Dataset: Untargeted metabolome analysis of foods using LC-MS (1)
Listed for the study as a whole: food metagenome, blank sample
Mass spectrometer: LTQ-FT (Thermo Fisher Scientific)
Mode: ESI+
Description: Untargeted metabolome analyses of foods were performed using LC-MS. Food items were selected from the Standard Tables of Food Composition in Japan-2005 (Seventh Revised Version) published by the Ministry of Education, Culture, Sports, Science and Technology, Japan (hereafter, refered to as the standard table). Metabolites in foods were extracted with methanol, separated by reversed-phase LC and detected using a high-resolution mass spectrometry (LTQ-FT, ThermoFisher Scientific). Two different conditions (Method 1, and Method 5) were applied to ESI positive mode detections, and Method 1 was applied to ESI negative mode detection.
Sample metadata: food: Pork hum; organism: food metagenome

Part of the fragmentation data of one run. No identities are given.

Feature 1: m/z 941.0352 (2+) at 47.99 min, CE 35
HIGH	826.2742, 882.7362
MID	730.7213, 1139.6215, 1151.7430, 1440.8087
LOW	441.3641, 672.6522, 731.5466, 742.3360, 787.4171, 795.6414, 817.2457, 865.0384, 873.8405, 883.6393, 898.5714, 983.5490, 1094.6804, 1095.7260, 1152.8402, 1264.8792, 1265.9158, 1441.9283, 1460.8816, 1462.0592, 1837.5071, 1877.8464

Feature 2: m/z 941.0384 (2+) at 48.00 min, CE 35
HIGH	826.0093, 882.5428, 1151.7064
MID	730.6340, 898.7194, 983.5222, 1440.8153, 1460.9751
LOW	292.0424, 421.1991, 441.4272, 672.5507, 742.3721, 784.9070, 787.5516, 795.6352, 817.2796, 826.6536, 868.9161, 873.8416, 883.2635, 1020.6450, 1094.8264, 1139.9086, 1152.7218, 1264.8616, 1441.8594, 1461.9738

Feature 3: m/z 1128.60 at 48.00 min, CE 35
HIGH	700.6056, 955.2531, 979.1097, 1080.6511
MID	652.3878, 818.8082, 1057.0120, 1058.3333
LOW	526.5656, 541.7683, 630.4432, 656.6396, 662.4358, 708.3060, 743.4090, 781.7759, 783.1767, 827.4758, 884.2809, 898.6862, 1034.5250, 1037.5002, 1094.9365, 1111.5537

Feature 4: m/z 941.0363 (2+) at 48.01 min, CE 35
HIGH	826.2418, 882.7919
MID	1094.8236, 1151.7805, 1440.8317
LOW	421.1407, 441.3567, 730.4984, 731.2521, 742.4567, 787.4709, 795.3568, 817.4243, 868.7993, 873.6902, 874.5469, 898.6072, 899.6718, 924.0630, 983.5372, 1139.6742, 1140.8364, 1152.7445, 1264.7191, 1265.8435, 1441.8368, 1461.0059, 1462.0048

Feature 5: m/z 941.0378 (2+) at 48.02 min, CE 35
HIGH	826.0316, 882.6417
MID	730.4375, 731.1572, 898.6229, 1094.7972, 1151.7234, 1264.7963, 1440.7791, 1460.8855
LOW	421.1888, 441.3655, 617.4216, 742.4590, 755.7574, 787.4157, 795.5856, 811.9480, 868.5155, 873.8185, 923.5281, 983.5659, 1034.6260, 1139.7053, 1152.6569, 1461.9576, 1765.7726, 1848.1200

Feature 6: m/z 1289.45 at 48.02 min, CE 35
HIGH	1260.3029
MID	1094.7708, 1272.2881
LOW	742.2941, 870.6431, 898.6831, 1020.6089, 1037.5149, 1046.0793, 1151.7727, 1152.9080, 1169.6055, 1187.3502, 1190.6418, 1196.1616, 1218.0438, 1220.8760, 1222.1244, 1226.0669, 1230.9174, 1231.8896, 1237.9487, 1238.6736, 1242.0955, 1256.0056, 1256.9789, 1261.1245, 1267.3041

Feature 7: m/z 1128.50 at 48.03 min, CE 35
HIGH	1074.1208, 1076.3802, 1079.3390, 1080.4017, 1106.4663
MID	528.9948, 825.9514, 872.4563, 882.6013, 911.4354, 921.6797, 958.1017, 977.8674, 1034.4246, 1039.6252, 1061.9314, 1072.8885, 1091.2915, 1092.7053, 1093.8931
LOW	483.7122, 556.6925, 815.1729, 922.7877, 941.0195, 1077.5206, 1094.6613, 1111.9269

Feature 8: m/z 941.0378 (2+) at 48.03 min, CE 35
HIGH	882.8530
MID	826.0226, 826.7357, 883.6514, 1151.7405, 1152.7770, 1440.8942
LOW	441.2201, 730.4417, 731.3472, 732.3226, 742.4347, 787.3513, 795.8229, 868.9553, 873.8822, 898.6485, 983.6122, 1094.7041, 1095.7373, 1139.6428, 1140.5833, 1264.8552, 1265.8064, 1441.8295, 1442.7719, 1460.9143, 1461.9666

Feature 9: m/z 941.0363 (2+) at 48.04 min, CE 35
HIGH	826.1026, 882.6133
MID	730.7801, 1151.8296, 1440.8077, 1460.9130
LOW	421.3322, 441.2895, 672.7016, 742.5849, 787.4647, 795.3874, 812.1550, 817.3333, 868.5036, 873.8546, 898.6429, 923.4857, 983.6053, 986.5300, 1034.6743, 1094.7382, 1139.5776, 1196.8389, 1264.7832, 1441.9069, 1462.1512, 1752.1810

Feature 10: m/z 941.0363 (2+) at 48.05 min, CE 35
HIGH	882.8154
MID	730.4527, 825.9193, 826.5657, 1151.7599, 1152.8243, 1440.8014, 1441.8890, 1460.9213, 1461.9363
LOW	441.3973, 731.4323, 742.4051, 787.3515, 795.6710, 811.9289, 817.2480, 868.4462, 873.9401, 883.8972, 898.6537, 923.9352, 983.5941, 1094.7795, 1095.8782, 1139.7521, 1264.8375, 1266.0377

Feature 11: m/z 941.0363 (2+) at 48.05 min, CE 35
HIGH	826.7050, 882.9087
MID	730.4705, 731.4720, 826.0753, 883.6233, 1151.6648, 1152.7999, 1441.7705, 1461.9249
LOW	441.1845, 795.7099, 817.8829, 874.3774, 898.7393, 984.7808, 1094.7520, 1095.7504, 1139.6957, 1140.6742, 1141.5776, 1264.9706, 1265.8872, 1440.8263, 1442.8136, 1460.9766, 1463.0984, 1879.2200

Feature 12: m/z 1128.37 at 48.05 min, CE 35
HIGH	901.3279, 958.6224, 971.9529, 1046.5610, 1099.4414
MID	339.9236, 522.3429, 595.4958, 659.2686, 791.2461, 817.5721, 845.8838, 895.3821, 918.7064, 963.7102, 972.6539, 978.6219, 994.5259, 1044.2736, 1097.3274, 1100.2566, 1109.2218
LOW	602.7496, 743.4826, 799.2552, 1062.7529, 1094.7388, 1109.9065

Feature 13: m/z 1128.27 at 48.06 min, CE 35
HIGH	815.2526, 826.8387, 844.2452, 1047.8857
MID	455.2039, 564.8055, 613.3029, 664.4500, 708.9343, 800.4969, 820.0757, 878.6643, 919.0566, 953.0045, 1021.6927, 1028.6772, 1042.9969, 1055.2025, 1074.1338
LOW	653.1364, 673.2579, 734.3489, 778.2329, 899.3761, 1012.8723, 1031.1304, 1056.8640, 1114.0028

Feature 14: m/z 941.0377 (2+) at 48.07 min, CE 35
HIGH	826.6422, 882.8847
MID	730.4979, 731.4648, 826.0013, 883.6574, 1151.7252, 1152.7823, 1440.8154, 1441.7917
LOW	441.2286, 742.4608, 795.6892, 812.5673, 817.3110, 874.0917, 898.7457, 983.5203, 984.6487, 1094.8035, 1095.8917, 1139.6719, 1153.7913, 1264.8684, 1265.8973, 1442.9879, 1460.9254, 1461.9569

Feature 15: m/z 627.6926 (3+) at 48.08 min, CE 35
HIGH	588.7722, 825.9525, 882.5557
MID	720.9916
LOW	441.2719, 513.4655, 547.7606, 551.0256, 570.4656, 576.6414, 579.4354, 826.6619, 827.5308, 1830.7020

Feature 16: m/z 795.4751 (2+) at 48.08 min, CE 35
HIGH	736.9926, 1131.7114, 1341.7140
MID	614.8784, 671.3894, 680.5125, 727.9666, 830.6650, 1094.6931, 1149.6444, 1151.8539
LOW	440.9053, 441.5350, 478.2888, 496.2873, 512.2432, 517.8092, 566.2844, 576.4333, 633.0227, 657.3592, 674.4394, 742.3594, 864.6049, 898.5906, 977.7310, 1132.6647, 1342.9530

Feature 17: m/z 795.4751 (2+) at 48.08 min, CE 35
HIGH	737.2399, 1131.6864
MID	615.0484, 671.3655, 680.5626, 727.8572, 728.4899, 830.6559, 898.6548, 1094.7662, 1132.7263, 1151.8065, 1341.8236, 1342.8893
LOW	441.3943, 478.2280, 566.5893, 625.3600, 633.2280, 657.5199, 672.0407, 674.3657, 742.4468, 831.6371, 1034.5491, 1149.6791, 1150.7860, 1152.7161

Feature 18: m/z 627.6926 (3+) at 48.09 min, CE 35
HIGH	588.8320, 825.9692, 882.6985
MID	826.6180
LOW	231.1205, 551.2456, 570.3901, 579.4789, 589.9991, 720.9437, 721.5727, 769.7906, 1858.8010, 1880.4358

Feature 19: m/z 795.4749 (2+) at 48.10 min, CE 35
HIGH	737.0386, 1131.6556, 1341.7809
MID	614.9503, 671.3738, 680.4385, 727.7836, 830.6561, 1094.7756, 1149.7067, 1151.6753
LOW	421.0583, 441.3475, 478.3346, 566.5370, 633.0490, 657.6151, 674.5599, 728.3981, 742.3689, 777.6130, 848.6976, 898.6108, 921.6697, 1132.7800, 1152.7603, 1264.9424, 1342.9152

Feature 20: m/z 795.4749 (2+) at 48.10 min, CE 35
HIGH	737.2203, 1131.6631, 1341.9012
MID	614.9377, 671.5972, 680.4354, 727.8937, 728.5493, 830.6079, 1094.7844, 1132.7513, 1149.6550, 1151.7974, 1342.8615
LOW	441.3106, 478.2410, 517.9012, 633.1273, 657.3909, 668.4061, 674.3726, 681.0566, 723.2621, 742.4857, 848.5718, 898.7058, 1095.8262, 1152.8760

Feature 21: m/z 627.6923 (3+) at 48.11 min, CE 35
HIGH	588.8433, 826.2330, 882.7763
LOW	551.0464, 570.4757, 589.9869, 721.1029, 827.1688, 883.8713

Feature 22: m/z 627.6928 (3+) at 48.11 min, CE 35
HIGH	588.6620, 826.0037, 882.5084
LOW	441.3507, 513.4030, 551.0401, 579.4293, 590.2757, 720.9124, 731.2017, 883.2505, 1844.1163

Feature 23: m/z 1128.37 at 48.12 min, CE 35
HIGH	1103.0070, 1109.2300, 1112.0339
MID	574.2290, 774.7473, 804.7228, 875.7220, 900.5150, 1035.6650, 1070.0409, 1078.6447, 1091.0048
LOW	565.5048, 578.4426, 584.4430, 622.3950, 634.1493, 725.1648, 792.0453, 850.4774, 908.2028, 917.1749, 992.0259, 1018.4690, 1028.1118, 1095.8271, 1108.2179, 1110.4235

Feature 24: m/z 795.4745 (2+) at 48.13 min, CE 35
HIGH	1131.6785, 1341.7635
MID	614.9119, 671.3098, 680.5295, 727.8667, 736.9786, 830.5062, 898.5720, 1094.7477, 1149.6216, 1151.9275
LOW	441.3425, 478.2689, 512.2022, 566.3798, 632.9335, 657.4999, 668.5580, 674.3333, 742.5554, 777.6529, 864.6312, 887.6359, 1034.7581, 1132.7150, 1151.2185, 1264.7494

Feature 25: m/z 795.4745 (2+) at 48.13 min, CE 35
HIGH	671.6365, 1131.6620, 1132.7792, 1341.7941
MID	441.3266, 566.5051, 615.1136, 633.0025, 680.7058, 727.8741, 736.9057, 737.5416, 830.5388, 898.6358, 1094.7393, 1095.7773, 1149.8728, 1151.7977, 1342.8925
LOW	478.2059, 674.4052, 728.4821, 742.3710, 831.7043, 899.5945, 1150.9460, 1152.9099, 1264.7635

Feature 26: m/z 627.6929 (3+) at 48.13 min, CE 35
HIGH	588.7910, 826.1766, 882.7170
LOW	441.4225, 551.1233, 579.3881, 590.1903, 721.0993, 827.3906

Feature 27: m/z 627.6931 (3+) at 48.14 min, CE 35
HIGH	588.6977, 826.0051, 882.6426
LOW	441.1046, 551.0159, 570.2574, 576.4373, 591.5012, 721.0317, 769.6284, 826.7590, 1817.4124, 1858.3351

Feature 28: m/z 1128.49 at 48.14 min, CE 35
HIGH	568.4955, 791.9100, 888.5869, 913.7635, 937.9435, 1022.8757, 1116.2490
MID	869.7504, 1064.1348, 1074.0925, 1095.6816
LOW	454.1826, 548.2849, 1011.3831

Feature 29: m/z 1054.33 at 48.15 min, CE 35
HIGH	940.8467, 1033.9083
MID	393.2376, 447.3923, 467.1198, 470.4171, 513.6160, 535.4731, 587.2661, 644.7000, 667.3276, 711.4066, 765.4167, 800.5430, 850.9091, 877.0260, 905.3733, 923.3578, 926.3751, 996.5118, 1025.6375, 1035.1810, 1036.6713
LOW	432.1944, 666.0908, 891.7291, 1010.3923, 1036.0244

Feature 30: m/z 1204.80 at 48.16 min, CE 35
HIGH	1118.2474, 1146.5605
MID	1075.8328, 1139.2557, 1153.8685, 1174.5925, 1183.2695
LOW	441.3245, 641.3585, 731.0463, 733.2509, 742.5289, 858.2117, 898.6359, 900.8690, 963.0270, 1076.6968, 1087.4851, 1096.2698, 1097.7421, 1115.5126, 1119.0270, 1150.3156, 1151.7463, 1153.1240, 1178.9998, 1184.4753, 1187.2908
